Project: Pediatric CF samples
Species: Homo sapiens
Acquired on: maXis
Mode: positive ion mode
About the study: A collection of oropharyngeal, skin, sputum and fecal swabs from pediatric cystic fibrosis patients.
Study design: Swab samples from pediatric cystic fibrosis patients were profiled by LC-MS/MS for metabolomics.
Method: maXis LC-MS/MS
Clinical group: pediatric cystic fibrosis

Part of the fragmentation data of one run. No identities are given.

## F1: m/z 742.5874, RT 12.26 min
[79.0494,77] [133.0944,86] [149.1329,98] [155.1057,67] [169.1346,74] [174.1139,65] [187.0908,83] [226.9449,85] [231.1684,79] [238.1674,78] [255.1683,75] [255.2311,114] [277.2155,66] [313.2799,60] [395.3685,108] [401.2245,95] [401.2545,74] [408.3669,63] [433.2531,65] [441.3252,79] [454.3120,78] [455.3513,76] [456.3170,72] [489.3813,59] [564.4709,62] [623.5031,90] [639.4254,64] [653.4976,66] [674.5179,88] [675.5007,74] [686.4634,74] [706.6147,72] [739.5866,269] [740.5599,149] [740.6113,188] [742.5887,1000]

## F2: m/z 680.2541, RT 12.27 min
[337.1022,497] [338.1049,87] [365.1338,1000] [366.1370,176] [367.1357,46]

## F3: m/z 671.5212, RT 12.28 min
[125.0948,77] [139.1066,57] [209.1133,53] [243.1373,58] [243.2028,52] [275.1054,58] [283.2623,78] [301.1753,92] [307.2627,53] [309.2795,128] [319.1777,59] [365.1387,74] [367.3604,53] [387.2483,1000] [388.2573,156] [389.2137,87] [389.2548,124] [395.3426,61] [412.3012,57] [415.2786,89] [505.3364,82] [555.4258,53] [563.3669,78] [620.9375,55] [637.5854,60] [667.4434,67] [667.7859,548] [668.1208,413] [668.4496,390] [668.7867,181] [668.8359,85] [669.1293,61] [669.4429,60] [669.4952,87] [669.5339,75] [671.5183,926]

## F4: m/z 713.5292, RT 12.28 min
[101.0902,69] [116.0747,94] [133.0984,72] [149.1263,65] [185.1257,70] [189.0188,81] [233.0195,134] [237.1608,81] [245.2702,92] [251.1643,67] [259.2001,80] [264.2717,105] [273.2120,81] [279.1426,67] [309.2790,260] [313.1885,97] [321.2378,111] [333.2089,77] [345.2494,80] [399.2316,93] [401.2232,1000] [402.2337,251] [403.2348,109] [403.2834,70] [429.3684,96] [440.9528,78] [457.3663,74] [511.4149,69] [588.3989,70] [613.4663,72] [709.5414,81] [710.5679,71] [711.1329,101] [711.1736,86] [711.5569,78] [713.5306,692]

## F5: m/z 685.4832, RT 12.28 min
[118.0919,385] [157.1192,425] [163.0714,248] [165.1242,271] [175.1289,346] [177.1180,250] [207.1295,225] [215.1396,417] [233.1694,584] [252.1579,263] [291.2279,233] [311.2226,214] [337.1112,231] [339.1098,225] [350.2191,240] [366.1269,212] [367.1355,260] [385.2284,237] [389.2397,381] [437.2778,425] [438.2886,244] [445.2275,263] [445.2744,379] [447.2924,475] [485.3328,214] [503.3254,364] [564.3683,267] [619.3959,252] [621.4131,235] [622.4070,231] [664.6265,223] [679.4738,287] [682.5640,1000] [682.9837,223] [683.5212,785] [683.5577,688]

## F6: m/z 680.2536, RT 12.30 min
[337.1032,482] [338.1062,101] [365.1353,1000] [366.1380,269]

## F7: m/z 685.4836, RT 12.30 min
[89.0544,465] [99.0792,504] [117.0856,941] [135.0974,487] [157.0973,383] [157.1212,786] [167.1094,321] [175.1245,518] [186.1193,307] [197.1114,479] [215.1412,549] [233.1681,563] [234.1758,363] [273.1858,408] [291.2147,758] [363.2513,341] [366.1326,316] [367.1503,327] [390.2483,389] [407.2913,369] [408.2563,420] [409.7677,366] [428.7745,321] [437.2859,392] [445.2787,535] [447.2974,625] [503.3274,422] [505.3360,851] [552.3726,304] [563.3785,606] [619.3884,363] [621.4370,541] [623.4313,422] [679.4553,394] [682.5193,310] [683.5331,1000]

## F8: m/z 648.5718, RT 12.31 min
[255.2303,116] [337.1027,1000] [338.1056,127]

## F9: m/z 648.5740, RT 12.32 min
[255.2294,184] [256.2319,43] [337.1032,1000] [338.1053,133]

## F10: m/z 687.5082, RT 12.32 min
[132.9833,192] [166.0904,192] [175.1256,209] [271.0502,185] [283.2658,518] [311.2995,187] [331.2103,311] [347.2249,209] [372.2455,182] [380.7537,272] [403.2409,1000] [404.2537,222] [409.2532,302] [429.2996,220] [437.2800,257] [438.2869,307] [445.2378,260] [447.2972,573] [448.3006,485] [448.4041,182] [466.3018,223] [496.8345,234] [506.3400,279] [517.3624,190] [524.8401,216] [554.3648,211] [564.3782,262] [583.8748,188] [617.5082,215] [619.4008,190] [621.4264,438] [622.4255,218] [632.4150,187] [667.7814,346] [679.4678,368] [685.5302,435]

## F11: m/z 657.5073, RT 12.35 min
[97.0606,81] [119.0903,74] [147.0749,77] [216.9150,75] [227.1291,77] [243.1302,75] [247.2420,82] [249.0953,90] [266.1486,83] [277.2186,81] [283.2595,115] [289.0925,92] [289.2479,98] [309.2777,1000] [310.2810,383] [311.0893,74] [311.2909,595] [317.1708,178] [329.2067,176] [337.0962,191] [340.3016,74] [343.1853,93] [343.2235,560] [360.1856,89] [369.2411,79] [370.2426,124] [371.2623,183] [372.2303,76] [563.3721,109] [591.4713,87] [613.4722,115] [621.4154,158] [654.4693,109] [654.5325,631] [655.5276,458] [657.5052,327]

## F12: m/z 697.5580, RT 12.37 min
[105.0578,19] [123.0782,17] [153.0909,18] [167.0744,16] [175.1067,19] [176.1080,20] [213.1399,18] [220.0609,22] [226.9377,16] [255.2285,92] [256.2354,22] [257.2312,17] [283.2594,17] [285.1772,16] [305.2349,18] [309.2684,26] [343.2315,16] [345.2029,22] [381.2748,16] [383.2152,31] [387.2452,29] [388.2515,23] [398.2762,16] [411.3636,18] [413.2958,27] [560.5071,46] [622.4221,18] [627.4390,42] [677.1099,16] [677.4637,16] [679.5224,18] [694.6230,17] [695.5171,36] [695.5767,117] [695.8008,21] [697.5580,1000]

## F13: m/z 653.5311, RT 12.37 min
[337.1026,1000] [338.1058,204] [653.5286,174]

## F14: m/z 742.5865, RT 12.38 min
[87.0368,90] [121.0987,82] [135.1156,77] [181.0892,89] [195.0921,92] [215.1419,79] [226.9459,125] [257.2329,124] [259.1112,90] [283.2632,183] [307.2650,324] [315.2977,86] [335.2110,82] [349.1229,90] [381.2046,86] [387.2503,81] [393.3026,78] [397.2547,86] [397.3846,123] [403.2453,142] [415.3074,77] [427.2214,80] [429.2859,106] [463.3278,123] [525.3521,81] [561.4025,81] [612.9115,78] [667.4609,104] [672.5762,89] [684.5635,87] [699.4999,79] [738.6349,97] [739.5922,222] [740.5856,222] [740.6268,238] [742.5809,1000]

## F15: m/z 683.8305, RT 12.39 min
[99.0766,296] [117.0864,591] [157.1207,363] [159.1340,200] [175.1268,414] [186.1196,299] [233.1723,1000] [234.1733,244] [262.1895,193] [273.1934,229] [291.2135,232] [337.1048,392] [338.1079,639] [339.1236,168] [365.1361,815] [366.1375,816] [367.1404,298] [371.2390,222] [380.2460,233] [380.7380,161] [389.2510,298] [409.2829,197] [447.2894,562] [463.3235,167] [496.3316,193] [503.3181,161] [505.3376,394] [563.3795,293] [564.3809,164] [583.8820,231] [621.4223,453] [674.4903,190] [677.4344,198] [679.4594,627] [680.4673,188] [681.5473,506]

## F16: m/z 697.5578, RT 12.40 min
[96.0479,28] [119.0797,29] [123.0741,26] [124.0769,36] [136.1186,33] [154.1175,24] [179.0736,25] [207.1347,34] [209.1131,26] [255.2284,76] [256.2318,91] [259.1653,24] [283.2604,27] [284.1111,25] [307.2711,49] [309.2801,39] [311.2941,30] [359.1786,24] [383.2188,37] [384.2245,42] [387.2506,52] [388.2117,49] [401.2406,27] [411.2388,25] [412.3577,29] [415.2896,32] [458.2435,26] [563.3779,33] [677.1133,47] [687.8484,25] [694.1263,30] [694.6465,31] [695.4683,31] [695.5183,73] [695.5817,191] [697.5578,1000]

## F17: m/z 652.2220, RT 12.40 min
[255.2298,66] [337.1032,1000] [338.1074,207]

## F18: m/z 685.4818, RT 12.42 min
[108.0826,144] [115.0709,295] [117.0865,497] [157.1173,280] [175.1300,1000] [185.1085,142] [186.1210,299] [233.1753,288] [247.8312,197] [273.1792,153] [291.2195,278] [313.1924,261] [371.2348,176] [380.2411,179] [389.2495,388] [409.2660,295] [438.2865,257] [438.7886,209] [445.2752,234] [447.2949,748] [466.3026,192] [466.8060,163] [467.2987,164] [496.3222,297] [503.3158,375] [505.3439,688] [525.3528,211] [553.3712,196] [563.3734,504] [619.3990,235] [621.4199,754] [622.4188,319] [665.6243,184] [679.4557,442] [680.4589,252] [683.5649,334]

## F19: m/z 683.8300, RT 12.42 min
[117.0866,557] [157.1200,187] [175.1294,796] [215.1638,208] [233.1731,955] [234.1774,236] [244.1688,266] [291.2186,190] [313.2036,182] [337.1075,336] [338.1031,396] [342.2191,246] [349.2617,173] [365.1337,853] [366.1386,1000] [367.1458,311] [371.2477,176] [389.2463,599] [390.2529,206] [438.2892,250] [438.7877,244] [447.2945,450] [467.3078,300] [496.3285,175] [503.3192,245] [505.3340,668] [506.3376,172] [545.3633,180] [563.3810,349] [564.3737,183] [621.4023,244] [621.4329,222] [664.6157,208] [679.4594,662] [680.5765,165] [681.5384,335]

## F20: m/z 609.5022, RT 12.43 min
[125.0540,50] [127.0707,48] [133.0955,59] [153.0838,44] [158.9566,175] [163.1057,94] [163.1291,44] [179.1067,66] [183.1011,56] [214.1146,53] [226.9511,84] [239.0900,62] [256.2289,48] [268.9917,60] [270.9787,53] [272.9651,52] [273.2045,48] [283.2594,136] [299.1610,271] [300.1677,53] [301.1783,123] [303.0107,44] [325.2076,78] [325.2351,52] [327.1966,124] [327.2281,58] [338.1179,47] [341.1771,72] [355.0693,66] [409.3763,45] [416.0588,48] [539.4383,44] [606.5062,57] [606.6191,50] [607.4972,116] [609.5092,1000]

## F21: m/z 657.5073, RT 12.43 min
[111.1147,71] [121.0962,77] [127.1075,65] [133.0914,123] [135.1140,65] [137.0910,67] [193.1239,68] [195.1156,133] [207.1327,71] [216.9190,100] [226.9478,126] [283.2568,198] [309.2775,1000] [310.2810,292] [311.2940,270] [312.2984,65] [317.1710,452] [318.1750,152] [329.2051,76] [337.1057,99] [343.1848,80] [343.2225,143] [345.2022,130] [361.2308,189] [369.2442,80] [371.2224,92] [371.2572,86] [372.2574,112] [401.2594,81] [503.4231,73] [587.3965,74] [613.4859,66] [653.5249,145] [654.5331,664] [655.5268,281] [657.5084,335]

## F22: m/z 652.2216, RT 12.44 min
[255.2273,56] [337.1024,1000] [338.1053,187]

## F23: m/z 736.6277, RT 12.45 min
[255.2295,1000] [256.2319,189] [283.2574,119] [327.1919,54] [340.3325,45] [365.1339,42] [577.4641,43] [719.5969,42] [733.5996,43] [734.5827,67]

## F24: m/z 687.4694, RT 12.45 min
[99.0760,312] [115.0725,340] [117.0873,1000] [158.1252,195] [173.1159,214] [175.1285,981] [186.1178,458] [233.1723,465] [247.8233,338] [251.1879,203] [273.1837,412] [302.2060,235] [313.1926,384] [331.2044,249] [351.2195,242] [380.2469,285] [389.2458,446] [390.2563,198] [409.2660,434] [438.3011,271] [445.2808,198] [447.2928,393] [448.2923,289] [467.3069,480] [495.3214,227] [497.3344,250] [505.3376,628] [506.3338,278] [563.3749,863] [564.3785,200] [621.4144,698] [677.4456,256] [679.4501,372] [685.4402,243] [685.4863,219] [685.5370,314]

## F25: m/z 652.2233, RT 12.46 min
[255.2310,63] [337.1035,1000] [338.1068,175]

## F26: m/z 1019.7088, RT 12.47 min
[115.0724,167] [117.0859,193] [157.1218,525] [159.1341,325] [175.1316,355] [186.1214,229] [233.1769,317] [235.1548,214] [244.1646,543] [273.1887,362] [291.2154,152] [293.1982,248] [302.2062,296] [302.7085,189] [331.2249,183] [365.1479,148] [367.2683,178] [505.3286,194] [506.3422,207] [534.3738,169] [563.3737,163] [621.4081,188] [679.4604,178] [735.4937,156] [795.5461,227] [795.5846,149] [853.5878,157] [854.6216,177] [881.6344,134] [969.6959,204] [1015.7250,196] [1016.2294,808] [1016.7291,1000] [1017.2369,907] [1017.7381,752] [1019.7156,949]

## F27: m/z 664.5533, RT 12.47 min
[127.1101,117] [132.9802,145] [137.1015,137] [151.1086,160] [157.1316,183] [177.1597,119] [183.1011,110] [200.9482,105] [221.1507,159] [241.1882,107] [309.2734,135] [312.2876,219] [326.1581,107] [330.2541,127] [339.1054,122] [349.1987,111] [351.2233,184] [352.2227,154] [353.2654,101] [365.1311,447] [438.2903,159] [438.8028,125] [447.2994,245] [496.8252,111] [497.2817,115] [551.3335,137] [553.3643,105] [563.3811,162] [564.3901,134] [583.4059,114] [607.5328,102] [621.4196,233] [622.4177,103] [661.4973,253] [662.4906,275] [664.5579,1000]

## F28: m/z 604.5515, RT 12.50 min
[135.0790,107] [135.1088,88] [159.1088,109] [163.0712,70] [165.0867,74] [183.1006,95] [197.0804,77] [198.0768,124] [199.1526,68] [205.0836,57] [226.9418,57] [234.0405,56] [245.8425,62] [247.1251,101] [255.2258,1000] [256.2317,254] [257.2411,73] [261.1137,119] [262.1105,131] [262.2581,65] [264.1232,54] [274.2404,65] [275.1617,81] [277.1702,55] [277.2987,81] [283.2624,354] [287.1959,77] [289.1747,119] [290.1791,62] [298.2525,77] [309.2777,55] [365.1343,241] [366.1445,59] [377.3270,75] [406.0086,61] [535.2470,60]

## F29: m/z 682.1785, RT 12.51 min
[115.0705,68] [117.0870,193] [137.1024,47] [157.1198,63] [175.1288,200] [186.1209,60] [215.1548,62] [233.1715,198] [273.1877,45] [291.2136,99] [337.1023,546] [338.1069,106] [365.1342,1000] [366.1364,325] [367.1402,54] [371.2367,50] [380.2437,41] [389.2525,75] [447.2911,140] [467.3062,86] [505.3351,113] [563.3775,140] [607.3923,51] [621.4143,108] [663.4489,116] [664.4545,75] [679.4613,93] [679.5392,53]

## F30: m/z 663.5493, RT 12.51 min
[115.0696,99] [133.0949,127] [149.0565,100] [162.9975,103] [173.1134,99] [181.1721,74] [205.1720,78] [207.1363,94] [226.9479,108] [230.1297,73] [234.1796,81] [263.2443,83] [296.2809,89] [298.9876,76] [311.2900,391] [312.2909,120] [325.1970,84] [351.2263,241] [365.1362,127] [397.4017,74] [439.2018,140] [447.2449,76] [447.3075,86] [458.3688,76] [495.2652,244] [524.3228,79] [551.3267,234] [563.3779,116] [607.3887,106] [608.3997,132] [612.9091,92] [621.4061,140] [660.5441,83] [661.4623,89] [661.5150,284] [663.5528,1000]

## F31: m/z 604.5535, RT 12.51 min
[109.0944,65] [119.0810,57] [143.1053,69] [162.9986,55] [165.0486,53] [173.1247,54] [193.1144,101] [195.1283,44] [196.1184,45] [199.1495,43] [226.9447,58] [233.0215,65] [255.2301,1000] [256.2326,334] [261.1037,44] [283.2596,237] [284.2688,94] [289.1801,72] [292.2014,49] [295.1999,50] [300.2562,61] [310.2761,58] [319.1848,70] [324.3539,76] [337.1056,131] [349.2196,55] [365.1370,379] [366.1338,153] [482.2637,52]

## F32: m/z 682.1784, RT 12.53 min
[99.0762,53] [117.0871,189] [157.1180,151] [175.1306,215] [186.1210,103] [233.1734,146] [244.1630,68] [291.2143,66] [337.1037,464] [338.1065,130] [365.1338,1000] [366.1376,241] [367.1402,54] [389.2503,144] [438.2859,45] [447.2944,111] [448.2941,45] [505.3339,108] [506.3408,55] [551.3317,70] [563.3797,78] [607.3911,141] [608.3955,64] [621.4216,121] [663.4543,216] [664.4621,110] [679.4617,96] [680.4609,54] [680.5381,43]

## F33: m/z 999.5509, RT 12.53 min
[337.1043,1000] [338.1070,200] [685.4243,108] [686.4432,65]

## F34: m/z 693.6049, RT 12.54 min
[109.0895,42] [115.0330,51] [148.1218,48] [153.0888,46] [173.1289,53] [189.1659,40] [190.1301,48] [194.1184,46] [211.1280,50] [215.0674,47] [216.1536,51] [226.9439,76] [254.2187,47] [255.2298,1000] [256.2297,240] [271.2602,47] [283.1813,40] [283.2618,196] [297.2820,94] [299.1786,47] [309.2719,116] [341.3272,60] [343.2109,55] [355.0031,47] [365.1378,43] [379.1480,53] [411.2867,46] [444.3263,43] [496.8241,41] [505.3279,42] [507.2809,41] [563.3734,42] [690.5571,62] [691.4636,48] [691.5455,118] [693.6021,78]

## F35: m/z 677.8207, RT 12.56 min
[337.1039,541] [338.1058,77] [365.1344,977] [366.1379,157] [551.3280,148] [607.3891,395] [608.3912,128] [663.4553,1000] [664.4561,226]

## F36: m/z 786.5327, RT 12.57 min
[124.0834,1000] [125.0893,188] [133.1152,88] [153.1229,113] [179.1118,78] [243.1562,81] [262.2484,145] [276.7111,77] [307.1505,87] [307.2609,333] [327.2151,90] [338.1554,72] [438.7917,97] [445.2299,92] [485.2984,80] [490.3348,72] [499.3505,78] [531.3743,124] [561.4894,75] [586.5665,92] [587.5691,98] [604.5604,128] [622.4205,72] [687.8144,93] [716.1522,95] [720.6461,98] [764.5346,362] [764.8528,131] [765.5121,99] [782.5746,86] [782.6476,116] [783.5357,85] [783.5811,106] [783.6166,96] [784.5780,192] [784.6386,77]

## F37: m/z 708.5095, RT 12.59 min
[226.9497,42] [365.1346,1000] [366.1363,261] [495.2623,221] [496.2685,85] [551.3267,475] [552.3294,272] [607.3909,436] [608.3909,224] [609.3973,53] [663.4512,484] [664.4570,169] [665.4662,56] [686.7917,88] [687.1311,41] [687.4608,43] [705.5532,107] [706.5549,67]

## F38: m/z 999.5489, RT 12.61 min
[337.1028,1000] [338.1074,246] [685.4357,104] [686.4399,57]

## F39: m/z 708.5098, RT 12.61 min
[125.0935,65] [207.1287,60] [256.2224,42] [365.1347,1000] [366.1367,278] [439.2032,84] [495.2640,432] [496.2637,78] [551.3249,816] [552.3295,278] [553.3279,49] [607.3913,846] [608.3936,238] [609.3924,89] [663.4517,513] [664.4532,202] [665.4581,42] [686.8299,46] [687.1459,50] [687.7891,58] [705.4693,43] [705.5587,129] [706.5760,95]

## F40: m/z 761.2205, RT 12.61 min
[99.0773,216] [100.1076,594] [117.0865,572] [157.1193,533] [159.1344,370] [175.1282,838] [176.1371,240] [186.1199,315] [233.1691,1000] [234.1770,239] [291.2156,417] [309.2849,229] [313.2001,284] [380.2427,519] [380.7414,239] [389.2492,471] [409.7641,219] [418.2935,203] [425.3040,233] [438.2835,355] [447.2896,469] [467.3074,382] [496.8385,244] [505.3319,552] [506.3328,309] [525.3403,345] [563.3773,495] [564.3777,231] [583.8824,242] [621.4164,417] [679.4583,635] [692.6111,234] [693.6175,211] [737.5073,433] [738.4993,280] [759.5756,290]
